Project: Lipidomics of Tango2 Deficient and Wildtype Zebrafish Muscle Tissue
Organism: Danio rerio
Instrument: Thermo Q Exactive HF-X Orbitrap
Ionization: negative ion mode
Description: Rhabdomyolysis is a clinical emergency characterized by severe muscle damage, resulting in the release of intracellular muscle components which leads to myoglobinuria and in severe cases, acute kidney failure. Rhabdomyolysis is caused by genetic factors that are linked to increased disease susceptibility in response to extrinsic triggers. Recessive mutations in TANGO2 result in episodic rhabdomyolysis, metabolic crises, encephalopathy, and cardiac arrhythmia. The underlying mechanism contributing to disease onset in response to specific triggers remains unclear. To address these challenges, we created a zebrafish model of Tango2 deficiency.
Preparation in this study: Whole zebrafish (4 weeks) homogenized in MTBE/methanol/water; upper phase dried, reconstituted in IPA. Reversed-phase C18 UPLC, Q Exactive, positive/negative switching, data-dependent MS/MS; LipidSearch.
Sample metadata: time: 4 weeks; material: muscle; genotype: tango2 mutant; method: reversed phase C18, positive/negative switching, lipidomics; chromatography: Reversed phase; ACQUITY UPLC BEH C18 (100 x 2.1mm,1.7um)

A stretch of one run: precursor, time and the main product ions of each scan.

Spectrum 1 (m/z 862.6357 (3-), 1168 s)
317.0612 / 45 | 702.3823 / 100 | 2572.9927 / 65.

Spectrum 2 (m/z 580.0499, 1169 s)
215.0898 / 1 | 215.1242 / 3 | 215.1553 / 1 | 367.0354 / 7 | 491.0443 / 1 | 511.0516 / 1 | 559.0334 / 2 | 560.0455 / 2 | 580.0501 / 100.

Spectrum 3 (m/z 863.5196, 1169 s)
63.0395 / 22 | 113.0921 / 23 | 213.0149 / 44 | 219.0576 / 100 | 322.6696 / 23 | 431.4417 / 26 | 540.2787 / 22 | 594.8154 / 24 | 755.8895 / 24.

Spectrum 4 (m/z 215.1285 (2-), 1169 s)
78.9179 / 2 | 122.8935 / 4 | 125.8725 / 100 | 126.8804 / 8 | 153.1278 / 2 | 157.8625 / 30 | 166.9916 / 3 | 170.8705 / 3 | 182.8577 / 8 | 194.9870 / 6 | 215.1286 / 4 | 219.0617 / 5.

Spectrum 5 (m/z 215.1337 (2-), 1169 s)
122.8927 / 3 | 125.8724 / 100 | 126.8801 / 8 | 157.8625 / 28 | 166.9918 / 3 | 170.8707 / 4 | 182.8596 / 7 | 194.9868 / 6 | 195.0059 / 2 | 219.0626 / 5.

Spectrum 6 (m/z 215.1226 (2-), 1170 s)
122.8932 / 6 | 125.8724 / 100 | 126.8804 / 7 | 153.1283 / 3 | 157.8626 / 30 | 166.9922 / 4 | 170.8707 / 4 | 182.8587 / 9 | 186.8970 / 2 | 194.9873 / 6 | 195.0063 / 2 | 219.0439 / 4.

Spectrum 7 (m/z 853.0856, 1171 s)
60.9431 / 16 | 91.9995 / 9 | 213.0148 / 21 | 218.8289 / 9 | 542.5767 / 8 | 702.2807 / 11 | 702.4017 / 14 | 853.0916 / 100.

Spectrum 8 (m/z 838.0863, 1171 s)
60.9434 / 35 | 301.7044 / 43 | 395.8842 / 15 | 702.3915 / 24 | 838.0844 / 100.

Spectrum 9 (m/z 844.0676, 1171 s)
60.9412 / 83 | 60.9444 / 100 | 148.1494 / 50 | 218.2491 / 41 | 320.9712 / 47 | 381.3753 / 47 | 702.8937 / 78.

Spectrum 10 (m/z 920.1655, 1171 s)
130.8938 / 39 | 134.0215 / 37 | 185.0675 / 37 | 451.4166 / 36 | 511.4091 / 40 | 556.9131 / 43 | 697.7571 / 43 | 702.6431 / 55 | 702.9739 / 42 | 920.1708 / 100.

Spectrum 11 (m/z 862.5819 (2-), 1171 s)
60.9398 / 100 | 130.5370 / 35 | 156.5162 / 33 | 213.0153 / 56 | 301.7103 / 71 | 509.4711 / 41 | 640.5682 / 37 | 702.5515 / 55.

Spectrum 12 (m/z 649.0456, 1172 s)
60.9426 / 4 | 81.8826 / 1 | 146.9329 / 1 | 206.1018 / 1 | 213.0149 / 3 | 347.0101 / 2 | 367.0172 / 2 | 387.0282 / 2 | 435.0231 / 18 | 469.8969 / 1 | 580.0463 / 2 | 629.0416 / 3 | 649.0463 / 100.

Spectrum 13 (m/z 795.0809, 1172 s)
289.1195 / 13 | 523.3699 / 13 | 684.0489 / 15 | 795.0771 / 100.

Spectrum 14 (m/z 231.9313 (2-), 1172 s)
59.8153 / 7 | 60.5840 / 9 | 78.1869 / 6 | 84.9379 / 18 | 85.9453 / 11 | 99.9249 / 93 | 100.9326 / 34 | 113.9408 / 10 | 115.9199 / 46 | 116.9278 / 37 | 127.8696 / 100 | 128.8776 / 9 | 129.9357 / 29 | 134.0465 / 7 | 137.8797 / 7 | 141.9370 / 7 | 142.9439 / 34 | 143.9512 / 49 | 144.9233 / 24 | 147.9468 / 15 | 157.9309 / 10 | 159.8598 / 27 | 175.9413 / 80 | 181.8972 / 53 | 185.9500 / 15 | 186.9181 / 12 | 186.9343 / 34 | 187.9421 / 66 | 204.8843 / 30 | 218.9244 / 14 | 219.3229 / 27.

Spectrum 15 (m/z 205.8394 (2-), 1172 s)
118.9922 / 2 | 123.8769 / 2 | 125.8725 / 100 | 157.8626 / 26 | 160.8416 / 30 | 161.8494 / 27 | 162.9827 / 4 | 205.8407 / 3 | 215.3587 / 6.

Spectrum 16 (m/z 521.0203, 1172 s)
66.9476 / 3 | 106.8582 / 3 | 115.8705 / 3 | 440.9920 / 3 | 461.0056 / 5 | 481.0076 / 8 | 501.0165 / 8 | 521.0228 / 100.

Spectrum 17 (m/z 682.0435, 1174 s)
118.0357 / 4 | 143.0109 / 24 | 213.0144 / 40 | 215.9048 / 35 | 229.0088 / 6 | 239.0104 / 6 | 367.0113 / 4 | 387.0257 / 3 | 453.0333 / 100 | 550.2388 / 4 | 637.6614 / 4 | 650.0502 / 10 | 682.0432 / 56.

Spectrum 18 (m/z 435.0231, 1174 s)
152.9951 / 1 | 218.9702 / 2 | 327.0047 / 3 | 347.0104 / 2 | 367.0187 / 1 | 415.0194 / 2 | 435.0232 / 100.

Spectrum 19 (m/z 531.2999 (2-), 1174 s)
57.6526 / 4 | 60.6920 / 10 | 64.1978 / 4 | 87.7840 / 4 | 93.3373 / 5 | 96.9594 / 6 | 118.7461 / 5 | 181.2010 / 5 | 181.2197 / 5 | 203.4495 / 5 | 216.7299 / 34 | 293.6262 / 4 | 301.6604 / 5 | 331.8355 / 4 | 349.3204 / 4 | 463.4740 / 5 | 489.0254 / 5 | 531.3005 / 100.

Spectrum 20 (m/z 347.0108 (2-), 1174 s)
58.0210 / 2 | 60.6906 / 4 | 215.1866 / 2 | 216.7245 / 18 | 259.0179 / 3 | 276.9927 / 2 | 301.6999 / 3 | 306.9978 / 8 | 316.4019 / 2 | 327.0061 / 28 | 347.0119 / 100.

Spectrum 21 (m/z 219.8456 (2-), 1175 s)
129.8666 / 2 | 159.8933 / 1 | 160.8419 / 2 | 184.8763 / 1 | 201.8351 / 2 | 201.8797 / 1 | 202.8870 / 2 | 219.8455 / 100.

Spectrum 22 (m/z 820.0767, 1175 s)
89.0337 / 8 | 214.7982 / 8 | 215.1883 / 22 | 215.2142 / 100 | 492.8846 / 9 | 820.0756 / 75.

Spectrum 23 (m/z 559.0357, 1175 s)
53.0148 / 1 | 59.0324 / 1 | 60.9402 / 3 | 60.9437 / 2 | 112.8446 / 1 | 263.1822 / 1 | 277.0740 / 1 | 363.8058 / 1 | 519.0122 / 1 | 521.8172 / 1 | 559.0361 / 100.

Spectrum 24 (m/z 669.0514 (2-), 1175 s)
53.1793 / 20 | 60.2404 / 24 | 60.6588 / 21 | 60.6618 / 27 | 75.1478 / 19 | 86.2591 / 21 | 92.4351 / 23 | 217.2394 / 63 | 217.2653 / 100 | 226.3205 / 26 | 301.7044 / 23 | 381.6626 / 24 | 669.0514 / 66.

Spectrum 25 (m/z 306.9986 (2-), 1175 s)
50.7096 / 2 | 54.2563 / 2 | 56.4432 / 2 | 60.6597 / 4 | 62.8363 / 2 | 71.3870 / 2 | 72.4061 / 2 | 95.8188 / 2 | 107.9441 / 2 | 151.5786 / 2 | 217.2435 / 14 | 222.3678 / 2 | 240.9890 / 2 | 266.9874 / 4 | 286.9921 / 27 | 301.6631 / 3 | 306.9999 / 100.

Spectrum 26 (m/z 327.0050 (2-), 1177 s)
56.6356 / 2 | 60.9447 / 2 | 64.0747 / 2 | 144.7471 / 1 | 216.9620 / 6 | 216.9934 / 3 | 240.9896 / 2 | 266.9868 / 2 | 278.9825 / 2 | 286.9916 / 10 | 301.6355 / 2 | 301.7043 / 4 | 307.0005 / 23 | 319.8859 / 2 | 327.0054 / 100.

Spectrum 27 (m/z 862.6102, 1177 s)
60.9392 / 100 | 60.9425 / 36 | 166.0694 / 42 | 178.0285 / 37 | 213.0148 / 68 | 306.3202 / 28 | 429.1808 / 35 | 702.3278 / 63.

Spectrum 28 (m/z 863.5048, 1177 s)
97.9263 / 19 | 199.7711 / 20 | 213.0146 / 52 | 218.9623 / 100 | 431.0211 / 19 | 451.0259 / 19 | 756.7913 / 23 | 756.9421 / 21.

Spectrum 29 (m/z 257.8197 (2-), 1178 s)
219.8455 / 48 | 221.8425 / 100 | 257.8199 / 3.

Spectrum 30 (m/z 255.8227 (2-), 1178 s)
201.8349 / 2 | 219.8455 / 100.
